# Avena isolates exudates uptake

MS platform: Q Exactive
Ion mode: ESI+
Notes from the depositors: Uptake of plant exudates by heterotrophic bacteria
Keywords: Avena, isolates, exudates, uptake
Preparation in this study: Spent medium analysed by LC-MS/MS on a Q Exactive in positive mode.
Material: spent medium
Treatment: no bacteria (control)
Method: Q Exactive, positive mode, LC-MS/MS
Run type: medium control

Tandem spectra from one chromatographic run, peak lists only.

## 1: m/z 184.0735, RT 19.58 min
# mass/charge, rel_int
60.0819, 0.06
86.0974, 0.28
125.0005, 0.13
184.0741, 1.00

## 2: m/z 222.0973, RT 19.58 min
# mass/charge, rel_int
82.0460, 0.02
98.9764, 0.03
103.0400, 0.11
116.9865, 0.03
120.0665, 0.03
132.0663, 0.03
140.0704, 0.03
149.0237, 0.03
158.0819, 0.10
176.0924, 0.54
177.0950, 0.03
186.0771, 0.14
198.9860, 0.04
203.1265, 0.03
208.2650, 0.03
212.8757, 0.02
222.0980, 1.00

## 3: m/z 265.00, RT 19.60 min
# mass/charge, rel_int
223.9777, 0.44
237.9944, 0.03
241.9884, 1.00
256.0042, 0.33

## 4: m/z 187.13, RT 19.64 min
# mass/charge, rel_int
83.0866, 0.12
88.0225, 0.88
163.0187, 0.07
181.0302, 0.09
187.1269, 1.00

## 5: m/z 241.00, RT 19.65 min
# mass/charge, rel_int
60.0456, 0.06
177.0319, 0.06
200.7921, 0.06
212.8828, 0.06
213.9932, 1.00
214.9791, 0.06
223.9780, 0.59
232.0042, 0.63

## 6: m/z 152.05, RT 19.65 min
# mass/charge, rel_int
58.0662, 0.14
59.0741, 0.19
89.0607, 0.01
134.0606, 0.01
152.0478, 1.00

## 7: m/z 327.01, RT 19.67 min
# mass/charge, rel_int
98.9851, 1.00
174.9929, 0.43
251.0011, 0.15

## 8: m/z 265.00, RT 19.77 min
# mass/charge, rel_int
223.9777, 0.42
241.9884, 1.00
256.0042, 0.30

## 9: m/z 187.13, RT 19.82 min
# mass/charge, rel_int
83.0865, 0.12
88.0224, 0.84
130.9393, 0.06
142.0688, 0.04
163.0184, 0.07
181.0294, 0.06
187.1270, 1.00

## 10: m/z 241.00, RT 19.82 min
# mass/charge, rel_int
128.0728, 0.06
129.0712, 0.06
175.1646, 0.06
184.0205, 0.05
198.1851, 0.06
212.8891, 0.08
213.9935, 1.00
223.9770, 0.52
232.0042, 0.69
235.9496, 0.06

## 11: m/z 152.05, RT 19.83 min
# mass/charge, rel_int
58.0662, 0.13
59.0740, 0.19
152.0477, 1.00

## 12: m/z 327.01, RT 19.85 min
# mass/charge, rel_int
98.9850, 1.00
116.9961, 0.03
174.9926, 0.51
251.0007, 0.16

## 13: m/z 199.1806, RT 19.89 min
# mass/charge, rel_int
69.0709, 0.08
72.0452, 0.03
74.0974, 1.00
100.0765, 0.40
111.1176, 0.17
175.9862, 0.10
199.1814, 0.74

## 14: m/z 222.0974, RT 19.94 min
# mass/charge, rel_int
74.0611, 0.02
91.8748, 0.02
103.0397, 0.04
132.0665, 0.03
149.0241, 0.04
158.0128, 0.04
158.0817, 0.12
176.0921, 0.52
186.0772, 0.05
191.0028, 0.03
198.9863, 0.06
222.0978, 1.00

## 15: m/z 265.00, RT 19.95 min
# mass/charge, rel_int
223.9776, 0.46
241.9883, 1.00
256.0039, 0.29

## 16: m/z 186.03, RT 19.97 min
# mass/charge, rel_int
83.0865, 0.15
88.0225, 1.00
104.0765, 0.03
130.9389, 0.05
142.0692, 0.03
163.0187, 0.85
181.0295, 0.82

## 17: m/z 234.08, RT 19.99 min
# mass/charge, rel_int
54.0463, 0.04
88.0225, 0.06
112.0742, 0.21
128.9542, 0.27
144.9934, 0.82
149.0603, 0.07
160.0099, 0.06
234.0768, 1.00

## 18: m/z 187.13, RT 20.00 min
# mass/charge, rel_int
83.0866, 0.15
88.0226, 1.00
130.9389, 0.05
142.0692, 0.06
163.0191, 0.07
181.0297, 0.11
187.1272, 0.97

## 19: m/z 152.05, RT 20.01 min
# mass/charge, rel_int
58.0662, 0.13
59.0741, 0.20
75.9250, 0.01
136.0702, 0.01
140.0305, 0.01
152.0479, 1.00

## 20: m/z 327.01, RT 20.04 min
# mass/charge, rel_int
98.9850, 1.00
174.9928, 0.48
251.0011, 0.13

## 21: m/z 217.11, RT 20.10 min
# mass/charge, rel_int
68.9957, 0.03
83.0506, 0.05
92.9538, 0.03
98.9853, 0.04
109.8475, 0.04
111.0450, 0.19
120.9585, 0.04
129.0552, 0.07
155.0709, 0.38
161.0594, 0.04
173.0811, 0.45
198.9761, 0.05
199.0978, 0.04
217.1068, 1.00

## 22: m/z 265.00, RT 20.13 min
# mass/charge, rel_int
196.9668, 0.03
223.9775, 0.45
241.9882, 1.00
256.0037, 0.31

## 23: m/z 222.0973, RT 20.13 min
# mass/charge, rel_int
103.0401, 0.04
158.0819, 0.14
164.9313, 0.03
176.0922, 0.44
186.0771, 0.06
198.9859, 0.10
222.0979, 1.00

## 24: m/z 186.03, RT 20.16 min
# mass/charge, rel_int
83.0866, 0.07
88.0224, 1.00
130.9393, 0.05
139.0183, 0.03
163.0185, 0.78
181.0293, 0.69

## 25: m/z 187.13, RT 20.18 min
# mass/charge, rel_int
83.0865, 0.16
88.0225, 0.94
105.0490, 0.05
142.0691, 0.06
163.0184, 0.07
181.0295, 0.11
187.1269, 1.00

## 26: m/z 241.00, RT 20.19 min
# mass/charge, rel_int
213.9929, 1.00
223.9777, 0.56
232.0035, 0.77

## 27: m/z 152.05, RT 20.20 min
# mass/charge, rel_int
52.9371, 0.01
58.0662, 0.15
59.0741, 0.19
59.9374, 0.01
89.9293, 0.01
152.0477, 1.00

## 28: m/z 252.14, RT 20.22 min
# mass/charge, rel_int
59.0503, 0.08
69.0346, 0.05
98.9849, 1.00
103.1227, 0.03
104.1078, 0.43
132.1023, 0.05
134.0268, 0.03
162.9658, 0.05
174.9920, 0.05
223.9774, 0.23
241.9882, 0.62

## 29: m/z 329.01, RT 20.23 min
# mass/charge, rel_int
98.9850, 1.00
174.9927, 0.39
176.9893, 0.16
251.0007, 0.05
252.9977, 0.12

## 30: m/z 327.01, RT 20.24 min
# mass/charge, rel_int
98.9850, 1.00
174.9931, 0.48
251.0018, 0.17

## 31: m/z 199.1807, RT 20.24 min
# mass/charge, rel_int
69.0709, 0.08
74.0975, 1.00
100.0765, 0.31
111.1177, 0.14
175.9864, 0.10
199.1815, 0.77

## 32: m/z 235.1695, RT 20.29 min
# mass/charge, rel_int
57.0712, 0.03
112.0742, 0.03
128.9542, 0.11
144.9932, 0.05
179.1068, 0.03
194.2147, 0.02
235.1701, 1.00

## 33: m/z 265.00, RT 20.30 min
# mass/charge, rel_int
223.9776, 0.45
241.9883, 1.00
256.0038, 0.32

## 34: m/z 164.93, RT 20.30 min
# mass/charge, rel_int
53.9674, 0.03
56.0507, 0.06
62.9830, 0.07
74.0248, 0.03
74.0612, 0.03
101.0099, 0.04
102.0557, 0.41
119.0197, 0.28
137.0304, 0.05
142.0355, 0.78
160.0463, 0.13
164.9309, 1.00

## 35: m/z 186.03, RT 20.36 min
# mass/charge, rel_int
83.0864, 0.12
88.0224, 1.00
130.9385, 0.05
142.0695, 0.04
163.0187, 0.77
181.0292, 0.72

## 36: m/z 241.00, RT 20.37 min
# mass/charge, rel_int
54.9244, 0.03
73.0342, 0.05
148.9521, 0.04
156.0646, 0.04
213.9931, 1.00
223.9778, 0.48
232.0041, 0.60

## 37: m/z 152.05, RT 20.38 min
# mass/charge, rel_int
52.0036, 0.01
58.0663, 0.11
59.0740, 0.18
64.9084, 0.01
134.0609, 0.01
152.0479, 1.00

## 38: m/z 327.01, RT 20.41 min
# mass/charge, rel_int
98.9850, 1.00
174.9929, 0.54
251.0013, 0.16

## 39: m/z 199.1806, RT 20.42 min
# mass/charge, rel_int
69.0709, 0.08
74.0974, 1.00
83.0862, 0.03
100.0765, 0.32
111.1175, 0.13
175.9853, 0.10
199.1814, 0.79

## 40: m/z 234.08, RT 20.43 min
# mass/charge, rel_int
88.0219, 0.05
112.0743, 0.09
128.9537, 0.33
144.9935, 0.56
193.1329, 0.05
205.1229, 0.06
234.0773, 1.00
